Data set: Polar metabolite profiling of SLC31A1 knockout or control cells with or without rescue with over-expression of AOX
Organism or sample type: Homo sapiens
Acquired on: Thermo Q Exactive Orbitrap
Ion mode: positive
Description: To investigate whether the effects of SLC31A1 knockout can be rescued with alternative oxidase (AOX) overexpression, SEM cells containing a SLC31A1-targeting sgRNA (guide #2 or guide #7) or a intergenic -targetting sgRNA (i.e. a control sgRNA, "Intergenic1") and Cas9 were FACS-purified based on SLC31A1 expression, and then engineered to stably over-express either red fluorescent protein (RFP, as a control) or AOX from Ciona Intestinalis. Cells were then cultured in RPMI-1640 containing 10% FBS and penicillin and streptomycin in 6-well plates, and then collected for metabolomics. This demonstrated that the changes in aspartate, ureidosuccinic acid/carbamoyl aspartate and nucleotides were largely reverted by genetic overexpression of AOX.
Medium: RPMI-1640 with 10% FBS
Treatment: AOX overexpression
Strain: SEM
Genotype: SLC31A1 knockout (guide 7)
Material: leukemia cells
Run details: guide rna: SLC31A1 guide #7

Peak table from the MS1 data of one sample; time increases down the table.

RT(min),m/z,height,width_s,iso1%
11.19,196.982,3.5e4,26,-
11.19,147.055,2.4e4,8,-
11.22,231.097,1.0e5,15,-
11.22,249.108,9.3e4,23,-
11.22,359.038,8.7e4,18,-
11.22,353.087,6.7e4,20,-
11.22,247.093,5.9e4,21,-
11.22,532.131,4.4e4,15,-
11.22,398.072,4.0e4,12,-
11.22,560.123,3.9e4,20,-
11.22,482.996,3.9e4,26,-
11.22,149.064,3.7e4,12,-
11.22,514.121,3.6e4,18,-
11.22,214.071,3.5e4,25,-
11.22,467.021,3.2e4,14,-
11.22,110.060,2.7e4,241,-
11.24,354.083,2.6e5,18,-
11.24,460.129,6.0e4,52,-
11.24,465.085,4.5e4,138,-
11.24,450.066,4.0e4,26,-
11.24,426.103,3.5e4,14,-
11.24,379.026,3.3e4,28,-
11.27,422.091,5.1e4,54,-
11.27,430.118,4.8e4,110,-
11.27,584.144,4.1e4,121,-
11.27,448.119,4.0e4,11,-
11.27,410.091,3.6e4,12,-
11.27,519.097,2.5e4,15,-
11.29,427.098,7.3e4,25,34
11.29,329.047,6.1e4,66,-
11.29,445.110,4.8e4,23,-
11.29,175.144,4.1e4,11,-
11.29,313.014,4.0e4,8,-
11.29,392.062,3.7e4,29,-
11.29,567.117,3.2e4,11,-
11.29,216.050,3.2e4,35,-
11.29,156.138,2.8e4,32,-
11.29,133.069,2.6e4,20,-
11.29,579.115,2.5e4,23,-
11.32,529.081,6.6e4,29,-
11.32,493.059,4.1e4,32,-
11.32,432.054,3.9e4,12,-
11.32,323.060,3.4e4,17,-
11.32,433.059,3.0e4,21,-
11.32,113.071,2.8e4,11,-
11.35,746.095,1.0e5,14,-
11.35,291.032,9.3e4,15,-
11.35,645.127,8.0e4,15,-
11.35,303.032,7.1e4,14,-
11.35,458.113,6.8e4,107,-
11.35,444.077,5.0e4,17,-
11.35,485.090,4.9e4,104,-
11.35,344.107,4.1e4,9,-
11.35,352.123,3.6e4,14,-
11.35,425.092,3.6e4,69,-
11.35,498.109,2.9e4,15,-
11.35,189.039,2.6e4,17,-
11.35,168.123,2.6e4,9,-
11.37,247.045,1.3e5,18,-
11.37,617.943,7.0e4,21,-
11.37,478.087,6.9e4,23,-
11.37,417.064,6.3e4,107,-
11.37,225.072,5.8e4,61,-
11.37,171.029,5.4e4,29,-
11.37,229.034,4.4e4,18,-
11.37,602.155,4.4e4,87,-
11.37,451.049,3.5e4,12,-
11.37,233.066,2.8e4,9,-
11.37,153.018,2.7e4,17,-
11.37,443.080,2.7e4,11,-
11.37,395.080,2.6e4,28,-
11.40,242.642,2.2e5,15,24
11.40,507.097,1.7e5,18,23
11.40,328.087,1.4e5,20,-
11.40,521.113,7.3e4,81,-
11.40,484.276,5.3e4,15,-
11.40,383.092,4.9e4,26,-
11.40,233.027,4.4e4,11,-
11.40,462.054,3.6e4,6,-
11.40,73.065,3.0e4,166,-
11.40,231.061,2.8e4,12,-
11.40,222.113,2.3e4,18,-
11.40,200.165,2.3e4,26,-
11.42,443.051,2.8e5,12,28
11.42,465.032,1.4e5,12,25
11.42,165.051,1.2e5,14,-
11.42,323.045,9.2e4,9,-
11.42,706.077,6.9e4,26,-
11.42,706.364,6.7e4,17,-
11.42,460.077,6.6e4,15,-
11.42,82.014,6.3e4,17,-
11.42,190.035,5.6e4,60,-
11.42,238.038,5.1e4,11,-
11.42,446.094,4.7e4,17,-
11.42,207.061,4.2e4,18,-
11.42,500.161,3.3e4,18,-
11.42,251.047,2.7e4,35,-
11.42,356.118,2.6e4,20,-
11.42,305.069,2.4e4,12,-
11.45,236.052,2.2e5,14,-
11.45,247.056,1.5e5,14,-
11.45,315.067,8.9e4,14,-
11.45,706.221,7.1e4,21,-
11.45,165.068,6.9e4,15,-
11.45,486.125,6.5e4,18,-
11.45,274.041,5.7e4,12,-
11.45,270.002,4.7e4,12,-
11.45,194.030,3.9e4,12,-
11.45,141.051,3.6e4,20,-
11.45,228.975,3.5e4,8,-
11.45,238.049,3.3e4,11,-
11.45,198.149,3.1e4,326,-
11.45,382.133,3.0e4,23,-
11.47,213.035,8.3e4,14,-
11.47,445.096,7.8e4,84,-
11.47,705.934,6.8e4,21,-
11.47,254.062,6.6e4,12,-
11.47,156.991,6.2e4,9,-
11.47,617.818,5.8e4,52,72
11.47,348.054,5.7e4,21,-
11.47,197.023,5.2e4,15,-
11.47,289.066,3.5e4,11,-
11.47,286.055,3.4e4,18,-
11.47,229.045,3.2e4,11,-
11.47,386.128,3.1e4,26,-
11.47,172.060,2.8e4,9,-
11.50,409.076,5.1e4,37,-
11.50,706.507,4.0e4,32,-
11.50,344.990,3.3e4,11,-
11.50,487.028,3.3e4,14,-
11.50,256.175,3.0e4,43,-
11.50,344.058,3.0e4,9,-
11.52,174.998,1.9e5,21,-
11.52,255.009,1.4e5,23,-
11.52,203.150,1.4e5,18,-
11.52,231.097,1.4e5,9,-
11.52,211.019,1.4e5,21,-
11.52,249.108,1.2e5,11,-
11.52,193.008,7.7e4,21,-
11.52,433.038,7.3e4,20,-
11.52,388.047,7.0e4,17,-
11.52,117.113,6.1e4,20,-
11.52,207.109,4.3e4,25,-
11.52,592.171,2.8e4,28,-
11.52,103.058,2.4e4,15,-
11.55,410.072,1.8e5,37,14
11.55,359.058,1.2e5,64,-
11.55,427.086,1.2e5,18,-
11.55,572.144,3.6e4,97,-
11.55,510.145,3.5e4,66,-
11.55,160.097,2.4e4,15,-
11.55,168.066,2.1e4,18,-
11.58,180.087,1.8e5,67,-
11.58,376.086,1.5e5,21,-
11.58,490.140,9.5e4,37,-
11.58,590.087,6.2e4,11,-
11.58,404.117,4.1e4,18,-
11.58,988.109,3.8e4,34,-
11.58,616.158,3.5e4,12,-
11.60,613.154,1.3e5,15,35
11.60,454.096,1.2e5,12,-
11.60,495.095,9.7e4,35,-
11.60,618.194,9.0e4,23,-
11.60,343.065,5.8e4,21,-
11.60,185.165,2.4e4,15,-
11.60,150.055,2.2e4,17,-
11.60,166.086,2.1e4,18,-
11.63,337.076,6.5e4,106,-
11.63,630.147,4.7e4,28,-
11.63,142.086,2.6e4,9,-
11.65,641.145,3.5e4,11,-
11.68,183.029,9.6e4,20,-
11.68,245.077,6.9e4,18,-
11.68,142.939,6.3e4,14,-
11.68,198.185,2.2e4,12,-
11.68,156.102,2.1e4,14,-
11.70,411.112,2.5e5,21,-
11.70,409.096,2.4e5,61,-
11.70,312.092,2.3e5,17,12
11.70,263.087,1.7e5,18,-
11.70,340.122,1.4e5,14,-
11.70,249.072,1.1e5,14,-
11.70,514.121,3.7e4,38,-
11.70,215.081,3.6e4,11,-
11.70,617.694,2.9e4,12,-
11.70,155.034,2.3e4,11,-
11.73,384.076,3.2e5,18,12
11.73,486.108,1.4e5,15,23
11.73,532.132,7.9e4,24,-
11.73,491.064,5.8e4,17,-
11.73,97.028,4.1e4,28,-
11.73,280.066,3.8e4,15,-
11.73,333.021,3.5e4,17,-
11.73,332.974,3.4e4,15,-
11.73,142.123,2.4e4,11,-
11.73,95.060,2.4e4,86,-
11.75,389.032,1.4e5,28,-
11.78,466.012,2.3e5,18,12
11.78,618.069,6.7e4,41,-
11.78,159.149,2.7e4,31,-
